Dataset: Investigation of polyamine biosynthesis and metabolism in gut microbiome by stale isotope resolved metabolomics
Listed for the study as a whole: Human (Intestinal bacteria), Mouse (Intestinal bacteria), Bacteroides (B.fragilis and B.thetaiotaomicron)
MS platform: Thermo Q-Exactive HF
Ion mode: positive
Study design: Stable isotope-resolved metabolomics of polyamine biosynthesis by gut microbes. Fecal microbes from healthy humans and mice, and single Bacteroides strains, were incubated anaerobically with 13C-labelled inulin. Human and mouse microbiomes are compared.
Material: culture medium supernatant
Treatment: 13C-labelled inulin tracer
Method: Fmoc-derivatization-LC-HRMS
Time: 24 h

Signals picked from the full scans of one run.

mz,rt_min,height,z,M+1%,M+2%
120.0237,3.04,8.4e5,-,-,-
87.0809,3.04,8.3e5,-,-,-
149.0447,3.04,6.0e5,-,-,-
115.0754,3.04,4.4e5,-,-,-
135.1167,3.06,1.4e6,-,-,-
81.0704,3.07,2.3e6,-,-,-
79.0548,3.07,2.0e6,-,-,-
152.0704,3.07,1.2e6,-,-,-
120.0809,3.07,5.6e5,-,-,-
97.1015,3.07,7.5e5,-,-,-
235.0194,3.08,5.2e5,-,-,-
231.1124,3.08,5.6e5,1,20,-
128.9508,3.09,8.9e5,-,-,-
87.0809,3.09,7.2e5,-,-,-
130.1544,3.09,6.1e5,-,-,-
102.1280,3.10,1.3e6,-,-,-
149.0447,3.10,6.0e5,-,-,-
130.1226,3.10,6.0e5,-,-,-
249.1230,3.11,9.9e5,1,17,-
120.0237,3.11,9.3e5,-,-,-
130.9663,3.11,4.9e5,-,-,-
130.0499,3.11,1.9e6,-,-,-
130.1538,3.11,5.9e5,-,-,-
135.1167,3.13,1.3e6,-,-,-
121.1012,3.13,9.2e5,-,-,-
130.0080,3.13,8.4e5,-,-,-
263.1386,3.14,5.2e5,-,-,-
146.0623,3.14,4.5e5,-,-,-
79.0548,3.15,1.9e6,-,-,-
114.0916,3.15,2.3e6,-,-,-
130.1227,3.16,5.8e5,-,-,-
149.0448,3.17,5.9e5,-,-,-
102.1280,3.18,1.3e6,-,-,-
130.1542,3.18,5.8e5,-,-,-
139.1116,3.18,1.5e6,-,-,-
144.1746,3.18,7.5e5,1,13,-
95.0859,3.19,6.2e5,-,-,-
136.0214,3.19,1.8e6,-,-,-
81.0704,3.20,2.6e6,-,-,-
135.1167,3.20,1.4e6,-,-,-
121.1012,3.20,9.0e5,-,-,-
87.0809,3.20,8.9e5,-,-,-
300.1984,3.21,2.5e6,2,34,-
102.1280,3.22,1.2e6,-,-,-
251.0965,3.22,5.3e5,-,-,-
227.1387,3.22,4.6e5,-,-,-
95.0859,3.22,6.3e5,-,-,-
217.0969,3.23,6.9e5,-,-,-
327.2009,3.23,6.7e5,-,-,-
344.2274,3.23,1.1e6,1,19,-
113.0962,3.23,6.9e5,1,10,-
130.1226,3.23,6.8e5,-,-,-
272.1853,3.24,1.8e6,1,20,-
101.0966,3.24,1.6e6,-,-,-
80.0501,3.24,1.1e6,-,-,-
130.1541,3.24,6.3e5,-,-,-
251.0821,3.26,2.2e6,1,10,-
114.0916,3.27,2.5e6,-,-,-
192.0145,3.27,2.8e6,1,21,10
80.0500,3.27,1.1e6,-,-,-
149.0447,3.27,5.8e5,-,-,-
88.0761,3.27,5.5e5,-,-,-
130.9663,3.28,4.7e5,-,-,-
136.0214,3.28,1.7e6,-,-,-
180.1017,3.29,1.9e6,1,12,15
130.1226,3.30,6.5e5,-,-,-
121.0649,3.30,1.2e6,-,-,-
79.0548,3.31,2.0e6,-,-,-
225.1229,3.31,1.1e6,1,11,-
130.1540,3.31,5.5e5,-,-,-
149.0447,3.32,6.1e5,-,-,-
243.1335,3.32,2.6e6,1,13,-
79.0548,3.32,1.9e6,-,-,-
274.1182,3.32,1.2e6,-,-,-
97.0651,3.34,5.7e5,-,-,-
137.1323,3.36,1.0e6,-,-,-
91.0394,3.36,1.9e6,-,-,-
102.1280,3.36,1.3e6,-,-,-
149.9773,3.36,1.3e6,-,-,-
117.0911,3.36,4.8e5,-,-,-
175.0161,3.38,8.0e5,-,-,-
229.1179,3.39,4.7e5,-,-,-
123.0441,3.39,5.2e5,1,12,-
344.2063,3.39,5.0e5,1,21,-
264.0443,3.40,1.4e6,-,-,-
370.0860,3.40,1.0e6,1,19,-
254.0599,3.40,6.8e5,1,15,-
388.0965,3.40,5.6e5,1,21,-
130.1541,3.41,5.8e5,-,-,-
136.0214,3.42,1.8e6,-,-,-
282.0556,3.42,7.1e5,1,9,-
100.0841,3.42,5.9e5,-,-,-
355.2851,3.42,4.4e5,1,28,-
149.0447,3.43,6.4e5,-,-,-
130.1541,3.43,5.5e5,-,-,-
300.1984,3.44,2.8e6,2,39,-
91.0394,3.44,1.9e6,-,-,-
231.1124,3.44,8.9e5,-,-,-
135.1167,3.45,1.4e6,-,-,-
87.0809,3.46,8.6e5,-,-,-
115.0754,3.46,4.6e5,-,-,-
79.0548,3.46,1.9e6,-,-,-
101.0964,3.46,1.8e6,-,-,-
136.0214,3.47,1.7e6,-,-,-
169.0758,3.47,2.0e6,-,-,-
130.1226,3.47,6.4e5,1,6,-
251.0820,3.48,1.1e6,1,12,-
81.0704,3.48,2.4e6,-,-,-
149.0447,3.49,5.5e5,-,-,-
130.1543,3.50,5.7e5,-,-,-
143.1429,3.51,9.2e5,-,-,-
102.1280,3.52,1.3e6,-,-,-
120.0237,3.52,9.3e5,-,-,-
130.1226,3.52,6.0e5,-,-,-
278.1852,3.53,7.9e5,1,10,-
83.0860,3.54,8.0e5,1,8,-
294.8606,3.54,7.2e5,-,-,-
245.0950,3.54,6.8e5,1,13,-
101.0964,3.54,1.9e6,-,-,-
79.0548,3.55,2.0e6,-,-,-
95.0859,3.55,6.9e5,-,-,-
219.1124,3.55,6.6e5,1,19,-
97.0651,3.55,5.0e5,-,-,-
81.0704,3.56,2.5e6,-,-,-
188.0737,3.56,6.4e5,-,-,-
388.2533,3.56,1.4e6,1,20,-
229.1178,3.57,6.5e5,1,15,-
130.1226,3.57,5.7e5,1,5,-
130.1540,3.58,6.3e5,-,-,-
149.0447,3.58,6.1e5,-,-,-
172.1118,3.58,5.1e5,-,-,-
137.0596,3.58,6.6e5,-,-,-
130.0080,3.59,8.3e5,-,-,-
109.1014,3.59,6.1e5,-,-,-
91.0394,3.59,1.8e6,-,-,-
136.0214,3.60,1.8e6,-,-,-
263.1386,3.61,9.3e5,1,20,-
312.2113,3.62,1.2e6,-,-,-
341.2460,3.62,1.2e6,-,-,-
277.1742,3.62,1.1e6,-,-,-
259.1637,3.62,5.8e5,-,-,-
231.1689,3.63,2.5e6,-,-,-
260.1672,3.63,2.0e6,-,-,-
139.1116,3.63,1.6e6,-,-,-
294.1816,3.63,7.5e5,-,-,-
230.1656,3.63,6.6e5,-,-,-
292.2008,3.63,4.7e5,2,45,-
317.1668,3.63,1.2e6,-,-,-
136.0214,3.64,1.8e6,-,-,-
213.1585,3.64,6.7e5,-,-,-
172.1328,3.64,5.2e5,-,-,-
201.1310,3.64,4.5e5,-,-,-
130.1226,3.64,6.4e5,-,-,-
170.1172,3.64,6.1e5,-,-,-
81.0704,3.66,2.5e6,-,-,-
79.0548,3.66,1.9e6,-,-,-
293.1692,3.66,5.2e5,-,-,-
294.1727,3.67,1.7e6,-,-,-
270.1815,3.67,4.5e5,-,-,-
130.1543,3.68,6.2e5,-,-,-
120.0237,3.68,9.5e5,-,-,-
130.1226,3.70,5.4e5,-,-,-
135.1166,3.70,1.1e6,-,-,-
227.0809,3.70,8.7e5,1,15,-
207.1125,3.71,1.1e6,1,13,-
130.1548,3.72,4.6e5,-,-,-
149.0447,3.72,6.5e5,-,-,-
136.0214,3.73,1.7e6,-,-,-
101.0964,3.73,1.6e6,-,-,-
300.2165,3.73,7.5e5,1,18,-
106.9922,3.73,4.9e5,-,-,-
115.0754,3.73,4.7e5,-,-,-
328.1762,3.74,1.6e6,1,22,-
183.1126,3.74,9.3e5,1,11,-
261.1229,3.74,6.8e5,1,19,-
226.0473,3.74,2.1e6,1,8,9
120.0389,3.74,1.9e6,1,5,6
102.1280,3.74,1.6e6,-,-,-
416.2272,3.74,1.2e6,1,24,6
136.0755,3.75,1.7e6,-,-,-
136.0214,3.75,1.7e6,-,-,-
224.0406,3.75,1.2e6,-,-,-
101.0964,3.76,1.6e6,-,-,-
118.0322,3.76,1.1e6,-,-,-
277.1543,3.78,2.3e6,1,17,-
81.0704,3.78,2.4e6,-,-,-
136.0214,3.78,1.7e6,-,-,-
350.2061,3.78,9.7e5,2,38,-
135.1167,3.79,1.2e6,-,-,-
79.0548,3.79,1.9e6,-,-,-
139.1116,3.79,1.5e6,-,-,-
183.0915,3.80,1.2e6,1,13,5
130.1539,3.80,6.1e5,-,-,-
136.0755,3.80,3.1e6,-,-,-
219.1125,3.80,2.2e6,1,12,-
91.0394,3.80,1.8e6,-,-,-
432.2797,3.80,1.1e6,1,22,-
87.0809,3.80,8.1e5,-,-,-
149.0447,3.80,6.1e5,-,-,-
120.0236,3.83,8.5e5,-,-,-
